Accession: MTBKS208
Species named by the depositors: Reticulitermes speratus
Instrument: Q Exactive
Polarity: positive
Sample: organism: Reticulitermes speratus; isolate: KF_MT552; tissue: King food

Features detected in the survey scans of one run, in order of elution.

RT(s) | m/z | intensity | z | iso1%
239 | 285.170 | 4.1e4 | - | -
241 | 606.385 | 1.9e5 | - | -
241 | 393.066 | 4.2e4 | - | -
241 | 480.281 | 4.0e4 | - | -
243 | 302.935 | 5.0e4 | - | -
245 | 290.912 | 6.1e4 | - | -
245 | 460.254 | 4.3e4 | - | -
247 | 318.944 | 1.6e5 | - | -
247 | 453.369 | 1.3e5 | - | -
247 | 336.909 | 1.0e5 | - | -
247 | 296.965 | 8.6e4 | - | -
247 | 326.920 | 8.5e4 | - | -
247 | 330.915 | 8.1e4 | - | -
247 | 318.887 | 7.4e4 | - | -
247 | 352.251 | 5.3e4 | - | -
247 | 289.177 | 4.9e4 | - | -
247 | 333.961 | 4.2e4 | - | -
247 | 267.196 | 4.0e4 | - | -
250 | 315.996 | 6.6e4 | - | -
250 | 474.270 | 4.4e4 | - | -
250 | 325.920 | 4.2e4 | - | -
252 | 294.243 | 8.7e4 | - | -
252 | 308.012 | 8.1e4 | - | -
253 | 479.096 | 1.5e5 | 1 | 26
253 | 276.232 | 1.3e5 | - | -
255 | 292.227 | 5.0e4 | - | -
257 | 287.205 | 8.4e4 | - | -
257 | 616.406 | 8.1e4 | - | -
257 | 404.301 | 4.7e4 | - | -
257 | 532.312 | 4.0e4 | - | -
259 | 273.169 | 5.5e4 | - | -
259 | 290.196 | 4.4e4 | - | -
261 | 268.227 | 4.7e4 | - | -
261 | 358.223 | 4.4e4 | - | -
264 | 409.281 | 2.1e5 | - | -
264 | 279.982 | 5.4e4 | - | -
264 | 480.244 | 4.9e4 | - | -
264 | 362.254 | 4.0e4 | - | -
264 | 339.904 | 3.9e4 | - | -
266 | 243.043 | 5.2e4 | - | -
